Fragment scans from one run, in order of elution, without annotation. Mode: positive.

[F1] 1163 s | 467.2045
	{"mz": 62.982, "i": 3}
	{"mz": 198.965, "i": 100}
	{"mz": 224.943, "i": 4}
	{"mz": 242.954, "i": 55}
	{"mz": 311.090, "i": 70}
	{"mz": 355.079, "i": 77}
	{"mz": 467.204, "i": 25}

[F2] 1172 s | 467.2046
	{"mz": 62.982, "i": 4}
	{"mz": 198.965, "i": 100}
	{"mz": 224.944, "i": 4}
	{"mz": 242.954, "i": 56}
	{"mz": 311.090, "i": 71}
	{"mz": 355.080, "i": 78}
	{"mz": 467.204, "i": 28}

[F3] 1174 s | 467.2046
	{"mz": 62.981, "i": 4}
	{"mz": 198.964, "i": 100}
	{"mz": 224.945, "i": 4}
	{"mz": 242.954, "i": 54}
	{"mz": 311.090, "i": 67}
	{"mz": 355.079, "i": 73}
	{"mz": 467.204, "i": 24}

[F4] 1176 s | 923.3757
	{"mz": 232.902, "i": 19}
	{"mz": 250.913, "i": 100}
	{"mz": 268.924, "i": 11}
	{"mz": 294.903, "i": 45}
	{"mz": 312.913, "i": 24}
	{"mz": 345.028, "i": 12}
	{"mz": 363.039, "i": 28}
	{"mz": 376.909, "i": 11}
	{"mz": 456.864, "i": 43}
	{"mz": 474.875, "i": 24}

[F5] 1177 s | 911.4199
	{"mz": 198.964, "i": 39}
	{"mz": 242.954, "i": 33}
	{"mz": 311.090, "i": 61}
	{"mz": 355.079, "i": 100}
	{"mz": 467.204, "i": 97}

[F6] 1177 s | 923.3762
	{"mz": 232.902, "i": 29}
	{"mz": 250.913, "i": 100}
	{"mz": 268.924, "i": 12}
	{"mz": 273.930, "i": 8}
	{"mz": 294.902, "i": 44}
	{"mz": 312.913, "i": 22}
	{"mz": 317.919, "i": 8}
	{"mz": 363.038, "i": 29}
	{"mz": 456.865, "i": 43}
	{"mz": 474.875, "i": 27}

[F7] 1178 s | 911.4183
	{"mz": 198.964, "i": 44}
	{"mz": 242.954, "i": 31}
	{"mz": 311.089, "i": 49}
	{"mz": 355.079, "i": 100}
	{"mz": 467.204, "i": 93}

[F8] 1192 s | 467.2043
	{"mz": 62.981, "i": 4}
	{"mz": 198.965, "i": 100}
	{"mz": 224.944, "i": 4}
	{"mz": 242.954, "i": 56}
	{"mz": 311.090, "i": 63}
	{"mz": 312.093, "i": 5}
	{"mz": 355.079, "i": 71}
	{"mz": 356.082, "i": 6}
	{"mz": 467.204, "i": 22}

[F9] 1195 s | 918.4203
	{"mz": 228.930, "i": 20}
	{"mz": 272.919, "i": 12}
	{"mz": 290.929, "i": 17}
	{"mz": 336.916, "i": 25}
	{"mz": 352.912, "i": 8}
	{"mz": 354.926, "i": 100}
	{"mz": 370.921, "i": 9}
	{"mz": 372.936, "i": 58}
	{"mz": 434.882, "i": 81}
	{"mz": 452.893, "i": 49}

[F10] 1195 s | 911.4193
	{"mz": 198.965, "i": 45}
	{"mz": 242.954, "i": 34}
	{"mz": 311.090, "i": 59}
	{"mz": 355.079, "i": 100}
	{"mz": 467.204, "i": 98}

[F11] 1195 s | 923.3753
	{"mz": 232.902, "i": 22}
	{"mz": 250.913, "i": 100}
	{"mz": 268.924, "i": 7}
	{"mz": 294.902, "i": 37}
	{"mz": 312.913, "i": 26}
	{"mz": 363.038, "i": 30}
	{"mz": 394.920, "i": 9}
	{"mz": 430.885, "i": 7}
	{"mz": 456.864, "i": 42}
	{"mz": 474.875, "i": 31}

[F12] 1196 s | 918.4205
	{"mz": 228.930, "i": 23}
	{"mz": 272.921, "i": 15}
	{"mz": 290.931, "i": 24}
	{"mz": 336.916, "i": 30}
	{"mz": 352.915, "i": 11}
	{"mz": 354.926, "i": 100}
	{"mz": 372.936, "i": 57}
	{"mz": 377.943, "i": 8}
	{"mz": 434.882, "i": 64}
	{"mz": 452.893, "i": 47}

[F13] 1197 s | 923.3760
	{"mz": 232.902, "i": 25}
	{"mz": 250.913, "i": 100}
	{"mz": 294.902, "i": 38}
	{"mz": 312.913, "i": 28}
	{"mz": 345.028, "i": 12}
	{"mz": 363.037, "i": 34}
	{"mz": 394.918, "i": 11}
	{"mz": 430.885, "i": 7}
	{"mz": 456.864, "i": 46}
	{"mz": 474.875, "i": 25}

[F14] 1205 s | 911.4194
	{"mz": 198.964, "i": 45}
	{"mz": 242.954, "i": 31}
	{"mz": 311.090, "i": 60}
	{"mz": 355.079, "i": 97}
	{"mz": 467.204, "i": 100}

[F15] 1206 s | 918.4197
	{"mz": 228.930, "i": 26}
	{"mz": 272.921, "i": 16}
	{"mz": 290.930, "i": 23}
	{"mz": 336.915, "i": 28}
	{"mz": 352.914, "i": 10}
	{"mz": 354.926, "i": 100}
	{"mz": 372.937, "i": 68}
	{"mz": 377.942, "i": 10}
	{"mz": 434.882, "i": 75}
	{"mz": 452.894, "i": 47}

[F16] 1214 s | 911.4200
	{"mz": 198.965, "i": 43}
	{"mz": 242.954, "i": 30}
	{"mz": 311.090, "i": 51}
	{"mz": 355.080, "i": 95}
	{"mz": 467.205, "i": 100}

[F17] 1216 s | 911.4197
	{"mz": 198.965, "i": 45}
	{"mz": 242.954, "i": 32}
	{"mz": 311.090, "i": 58}
	{"mz": 355.079, "i": 94}
	{"mz": 467.204, "i": 100}

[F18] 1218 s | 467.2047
	{"mz": 62.981, "i": 4}
	{"mz": 198.965, "i": 100}
	{"mz": 199.968, "i": 3}
	{"mz": 224.944, "i": 4}
	{"mz": 242.954, "i": 53}
	{"mz": 311.090, "i": 62}
	{"mz": 312.093, "i": 6}
	{"mz": 355.080, "i": 66}
	{"mz": 356.083, "i": 8}
	{"mz": 467.204, "i": 21}

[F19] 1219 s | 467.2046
	{"mz": 62.981, "i": 4}
	{"mz": 198.965, "i": 100}
	{"mz": 199.967, "i": 3}
	{"mz": 224.944, "i": 4}
	{"mz": 242.954, "i": 54}
	{"mz": 311.090, "i": 64}
	{"mz": 312.093, "i": 7}
	{"mz": 355.080, "i": 67}
	{"mz": 356.083, "i": 8}
	{"mz": 467.205, "i": 21}

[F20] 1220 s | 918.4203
	{"mz": 228.931, "i": 23}
	{"mz": 272.921, "i": 18}
	{"mz": 290.931, "i": 19}
	{"mz": 336.915, "i": 24}
	{"mz": 352.913, "i": 12}
	{"mz": 354.926, "i": 100}
	{"mz": 372.937, "i": 64}
	{"mz": 377.941, "i": 14}
	{"mz": 434.882, "i": 72}
	{"mz": 452.893, "i": 57}

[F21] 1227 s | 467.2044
	{"mz": 62.981, "i": 5}
	{"mz": 198.964, "i": 100}
	{"mz": 224.944, "i": 4}
	{"mz": 242.954, "i": 56}
	{"mz": 311.089, "i": 63}
	{"mz": 312.093, "i": 7}
	{"mz": 355.079, "i": 69}
	{"mz": 356.082, "i": 8}
	{"mz": 467.204, "i": 21}

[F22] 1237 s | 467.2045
	{"mz": 62.982, "i": 5}
	{"mz": 198.965, "i": 100}
	{"mz": 199.968, "i": 3}
	{"mz": 224.944, "i": 4}
	{"mz": 242.955, "i": 54}
	{"mz": 311.090, "i": 65}
	{"mz": 312.093, "i": 7}
	{"mz": 355.080, "i": 70}
	{"mz": 356.083, "i": 9}
	{"mz": 467.205, "i": 21}

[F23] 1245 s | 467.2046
	{"mz": 62.982, "i": 5}
	{"mz": 198.965, "i": 100}
	{"mz": 199.968, "i": 3}
	{"mz": 224.944, "i": 4}
	{"mz": 242.954, "i": 54}
	{"mz": 311.090, "i": 65}
	{"mz": 312.093, "i": 7}
	{"mz": 355.080, "i": 69}
	{"mz": 356.083, "i": 8}
	{"mz": 467.205, "i": 19}

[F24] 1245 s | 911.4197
	{"mz": 198.964, "i": 42}
	{"mz": 242.954, "i": 32}
	{"mz": 311.090, "i": 52}
	{"mz": 355.079, "i": 92}
	{"mz": 467.204, "i": 100}

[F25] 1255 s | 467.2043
	{"mz": 62.981, "i": 4}
	{"mz": 198.965, "i": 100}
	{"mz": 199.968, "i": 3}
	{"mz": 224.944, "i": 4}
	{"mz": 242.954, "i": 57}
	{"mz": 311.090, "i": 61}
	{"mz": 312.093, "i": 7}
	{"mz": 355.080, "i": 70}
	{"mz": 356.083, "i": 8}
	{"mz": 467.205, "i": 22}

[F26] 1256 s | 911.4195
	{"mz": 198.964, "i": 47}
	{"mz": 242.954, "i": 33}
	{"mz": 311.090, "i": 53}
	{"mz": 355.079, "i": 99}
	{"mz": 467.204, "i": 100}

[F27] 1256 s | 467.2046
	{"mz": 62.981, "i": 4}
	{"mz": 198.965, "i": 100}
	{"mz": 199.967, "i": 3}
	{"mz": 224.944, "i": 3}
	{"mz": 242.954, "i": 55}
	{"mz": 311.090, "i": 63}
	{"mz": 312.093, "i": 8}
	{"mz": 355.079, "i": 68}
	{"mz": 356.083, "i": 8}
	{"mz": 467.204, "i": 21}

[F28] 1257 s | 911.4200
	{"mz": 198.965, "i": 46}
	{"mz": 242.954, "i": 31}
	{"mz": 311.090, "i": 54}
	{"mz": 355.080, "i": 100}
	{"mz": 467.205, "i": 99}

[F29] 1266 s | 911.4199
	{"mz": 198.965, "i": 46}
	{"mz": 242.954, "i": 32}
	{"mz": 311.090, "i": 54}
	{"mz": 355.079, "i": 100}
	{"mz": 467.204, "i": 98}

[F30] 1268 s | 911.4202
	{"mz": 198.965, "i": 44}
	{"mz": 242.954, "i": 33}
	{"mz": 311.090, "i": 57}
	{"mz": 355.080, "i": 100}
	{"mz": 467.205, "i": 100}

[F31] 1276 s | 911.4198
	{"mz": 198.965, "i": 48}
	{"mz": 242.955, "i": 33}
	{"mz": 311.090, "i": 55}
	{"mz": 355.080, "i": 100}
	{"mz": 467.205, "i": 97}

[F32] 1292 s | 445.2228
	{"mz": 123.004, "i": 8}
	{"mz": 157.891, "i": 4}
	{"mz": 183.924, "i": 4}
	{"mz": 202.962, "i": 100}
	{"mz": 220.972, "i": 73}
	{"mz": 235.129, "i": 9}
	{"mz": 301.892, "i": 4}
	{"mz": 417.467, "i": 4}
	{"mz": 436.969, "i": 4}
	{"mz": 439.508, "i": 4}

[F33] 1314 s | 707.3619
	{"mz": 275.043, "i": 3}
	{"mz": 327.077, "i": 16}
	{"mz": 328.081, "i": 12}
	{"mz": 329.086, "i": 3}
	{"mz": 335.251, "i": 3}
	{"mz": 453.218, "i": 6}
	{"mz": 454.220, "i": 8}
	{"mz": 587.412, "i": 27}
	{"mz": 700.405, "i": 3}
	{"mz": 707.361, "i": 100}

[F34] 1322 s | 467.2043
	{"mz": 198.964, "i": 100}
	{"mz": 224.943, "i": 4}
	{"mz": 242.954, "i": 51}
	{"mz": 311.089, "i": 65}
	{"mz": 355.079, "i": 70}
	{"mz": 379.281, "i": 8}
	{"mz": 467.205, "i": 22}

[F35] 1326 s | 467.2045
	{"mz": 62.981, "i": 5}
	{"mz": 192.081, "i": 4}
	{"mz": 196.948, "i": 3}
	{"mz": 198.964, "i": 100}
	{"mz": 216.975, "i": 3}
	{"mz": 224.942, "i": 4}
	{"mz": 242.954, "i": 51}
	{"mz": 311.089, "i": 68}
	{"mz": 355.079, "i": 79}
	{"mz": 467.203, "i": 33}

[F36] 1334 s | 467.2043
	{"mz": 106.006, "i": 3}
	{"mz": 151.976, "i": 3}
	{"mz": 198.965, "i": 100}
	{"mz": 224.945, "i": 4}
	{"mz": 242.954, "i": 58}
	{"mz": 311.090, "i": 70}
	{"mz": 313.862, "i": 3}
	{"mz": 327.081, "i": 4}
	{"mz": 355.079, "i": 72}
	{"mz": 467.204, "i": 27}

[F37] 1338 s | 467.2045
	{"mz": 80.870, "i": 3}
	{"mz": 129.026, "i": 5}
	{"mz": 198.965, "i": 100}
	{"mz": 224.943, "i": 6}
	{"mz": 228.878, "i": 3}
	{"mz": 241.121, "i": 4}
	{"mz": 242.954, "i": 60}
	{"mz": 311.090, "i": 64}
	{"mz": 355.079, "i": 78}
	{"mz": 467.204, "i": 25}

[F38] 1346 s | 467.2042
	{"mz": 62.981, "i": 10}
	{"mz": 107.061, "i": 4}
	{"mz": 172.186, "i": 4}
	{"mz": 198.964, "i": 100}
	{"mz": 242.954, "i": 63}
	{"mz": 285.925, "i": 4}
	{"mz": 311.089, "i": 67}
	{"mz": 337.065, "i": 4}
	{"mz": 355.079, "i": 77}
	{"mz": 467.204, "i": 27}

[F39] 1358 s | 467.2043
	{"mz": 198.964, "i": 100}
	{"mz": 199.234, "i": 4}
	{"mz": 224.945, "i": 7}
	{"mz": 234.070, "i": 5}
	{"mz": 242.954, "i": 58}
	{"mz": 261.027, "i": 4}
	{"mz": 283.289, "i": 5}
	{"mz": 311.089, "i": 79}
	{"mz": 355.079, "i": 76}
	{"mz": 467.204, "i": 31}

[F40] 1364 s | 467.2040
	{"mz": 68.088, "i": 5}
	{"mz": 184.836, "i": 5}
	{"mz": 198.964, "i": 100}
	{"mz": 208.218, "i": 5}
	{"mz": 242.954, "i": 66}
	{"mz": 311.090, "i": 66}
	{"mz": 327.077, "i": 7}
	{"mz": 355.080, "i": 81}
	{"mz": 363.735, "i": 5}
	{"mz": 467.206, "i": 25}

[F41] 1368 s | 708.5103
	{"mz": 329.084, "i": 3}
	{"mz": 383.140, "i": 6}
	{"mz": 439.203, "i": 35}
	{"mz": 495.265, "i": 100}
	{"mz": 551.327, "i": 21}

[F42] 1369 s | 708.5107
	{"mz": 327.078, "i": 5}
	{"mz": 328.081, "i": 5}
	{"mz": 329.083, "i": 3}
	{"mz": 383.140, "i": 7}
	{"mz": 439.202, "i": 37}
	{"mz": 495.265, "i": 100}
	{"mz": 551.328, "i": 21}

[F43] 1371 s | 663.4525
	{"mz": 327.077, "i": 4}
	{"mz": 383.140, "i": 29}
	{"mz": 439.202, "i": 76}
	{"mz": 495.265, "i": 100}
	{"mz": 551.326, "i": 6}

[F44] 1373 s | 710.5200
	{"mz": 384.143, "i": 5}
	{"mz": 439.200, "i": 16}
	{"mz": 440.206, "i": 30}
	{"mz": 441.208, "i": 30}
	{"mz": 495.266, "i": 20}
	{"mz": 496.268, "i": 84}
	{"mz": 497.271, "i": 100}
	{"mz": 552.332, "i": 21}
	{"mz": 553.336, "i": 31}
	{"mz": 650.735, "i": 4}

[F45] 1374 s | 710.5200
	{"mz": 145.974, "i": 5}
	{"mz": 311.849, "i": 5}
	{"mz": 439.203, "i": 12}
	{"mz": 440.208, "i": 35}
	{"mz": 441.211, "i": 25}
	{"mz": 495.266, "i": 16}
	{"mz": 496.268, "i": 78}
	{"mz": 497.272, "i": 100}
	{"mz": 552.337, "i": 18}
	{"mz": 553.335, "i": 28}

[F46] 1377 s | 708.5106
	{"mz": 227.200, "i": 85}
	{"mz": 327.078, "i": 12}
	{"mz": 328.081, "i": 16}
	{"mz": 329.083, "i": 10}
	{"mz": 383.139, "i": 7}
	{"mz": 439.202, "i": 35}
	{"mz": 454.220, "i": 6}
	{"mz": 455.224, "i": 8}
	{"mz": 495.265, "i": 100}
	{"mz": 551.327, "i": 19}

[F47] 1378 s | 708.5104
	{"mz": 227.200, "i": 18}
	{"mz": 327.079, "i": 5}
	{"mz": 328.081, "i": 6}
	{"mz": 329.084, "i": 4}
	{"mz": 383.140, "i": 6}
	{"mz": 439.203, "i": 35}
	{"mz": 495.265, "i": 100}
	{"mz": 551.327, "i": 20}

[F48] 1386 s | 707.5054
	{"mz": 112.976, "i": 7}
	{"mz": 271.062, "i": 7}
	{"mz": 327.077, "i": 18}
	{"mz": 328.081, "i": 39}
	{"mz": 329.084, "i": 32}
	{"mz": 439.203, "i": 39}
	{"mz": 455.221, "i": 25}
	{"mz": 456.226, "i": 12}
	{"mz": 495.265, "i": 100}
	{"mz": 551.323, "i": 18}

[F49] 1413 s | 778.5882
	{"mz": 74.096, "i": 100}
	{"mz": 94.895, "i": 5}
	{"mz": 152.023, "i": 5}
	{"mz": 327.072, "i": 6}
	{"mz": 365.270, "i": 5}
	{"mz": 371.161, "i": 12}
	{"mz": 372.164, "i": 15}
	{"mz": 373.445, "i": 6}
	{"mz": 579.354, "i": 5}
	{"mz": 690.054, "i": 5}

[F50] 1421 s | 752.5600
	{"mz": 71.085, "i": 19}
	{"mz": 85.101, "i": 27}
	{"mz": 327.077, "i": 81}
	{"mz": 328.081, "i": 87}
	{"mz": 329.084, "i": 40}
	{"mz": 453.219, "i": 38}
	{"mz": 454.221, "i": 100}
	{"mz": 455.225, "i": 76}
	{"mz": 580.359, "i": 32}
	{"mz": 581.366, "i": 43}

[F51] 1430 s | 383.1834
	{"mz": 55.975, "i": 2}
	{"mz": 127.118, "i": 3}
	{"mz": 137.925, "i": 3}
	{"mz": 142.938, "i": 67}
	{"mz": 160.948, "i": 3}
	{"mz": 184.031, "i": 3}
	{"mz": 303.227, "i": 3}
	{"mz": 327.078, "i": 3}
	{"mz": 383.183, "i": 100}

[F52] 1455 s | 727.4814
	{"mz": 162.118, "i": 6}
	{"mz": 244.256, "i": 6}
	{"mz": 281.071, "i": 6}
	{"mz": 292.167, "i": 7}
	{"mz": 309.070, "i": 7}
	{"mz": 377.318, "i": 7}
	{"mz": 392.882, "i": 6}
	{"mz": 438.114, "i": 7}
	{"mz": 641.369, "i": 16}
	{"mz": 727.482, "i": 100}

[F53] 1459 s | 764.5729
	{"mz": 71.085, "i": 7}
	{"mz": 85.100, "i": 10}
	{"mz": 131.169, "i": 5}
	{"mz": 303.783, "i": 7}
	{"mz": 327.077, "i": 100}
	{"mz": 453.218, "i": 59}
	{"mz": 467.233, "i": 34}
	{"mz": 579.358, "i": 11}
	{"mz": 593.374, "i": 31}
	{"mz": 625.461, "i": 5}

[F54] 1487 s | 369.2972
	{"mz": 80.065, "i": 1}
	{"mz": 141.011, "i": 1}
	{"mz": 177.053, "i": 1}
	{"mz": 274.157, "i": 1}
	{"mz": 311.125, "i": 3}
	{"mz": 324.325, "i": 11}
	{"mz": 367.447, "i": 1}
	{"mz": 369.297, "i": 100}

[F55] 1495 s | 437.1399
	{"mz": 191.036, "i": 58}
	{"mz": 205.052, "i": 39}
	{"mz": 207.031, "i": 33}
	{"mz": 232.076, "i": 54}
	{"mz": 233.083, "i": 100}
	{"mz": 246.091, "i": 83}
	{"mz": 247.099, "i": 27}
	{"mz": 334.167, "i": 63}
	{"mz": 414.125, "i": 23}
	{"mz": 432.134, "i": 64}

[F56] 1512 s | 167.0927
	{"mz": 79.054, "i": 12}
	{"mz": 81.044, "i": 9}
	{"mz": 122.071, "i": 57}
	{"mz": 125.082, "i": 53}
	{"mz": 139.098, "i": 51}
	{"mz": 140.081, "i": 8}
	{"mz": 143.966, "i": 6}
	{"mz": 149.023, "i": 13}
	{"mz": 150.066, "i": 12}
	{"mz": 167.094, "i": 100}

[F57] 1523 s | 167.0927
	{"mz": 79.054, "i": 14}
	{"mz": 81.044, "i": 8}
	{"mz": 107.085, "i": 8}
	{"mz": 122.071, "i": 44}
	{"mz": 125.082, "i": 100}
	{"mz": 139.097, "i": 47}
	{"mz": 149.024, "i": 15}
	{"mz": 149.095, "i": 8}
	{"mz": 150.066, "i": 9}
	{"mz": 167.092, "i": 89}

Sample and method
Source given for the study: environmental samples
Mass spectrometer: Q Exactive
Preparation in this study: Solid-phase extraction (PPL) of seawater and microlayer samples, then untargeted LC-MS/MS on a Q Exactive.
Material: sea surface microlayer
Extract: solid-phase extraction (PPL)
Setting: seaspray mesocosm
Data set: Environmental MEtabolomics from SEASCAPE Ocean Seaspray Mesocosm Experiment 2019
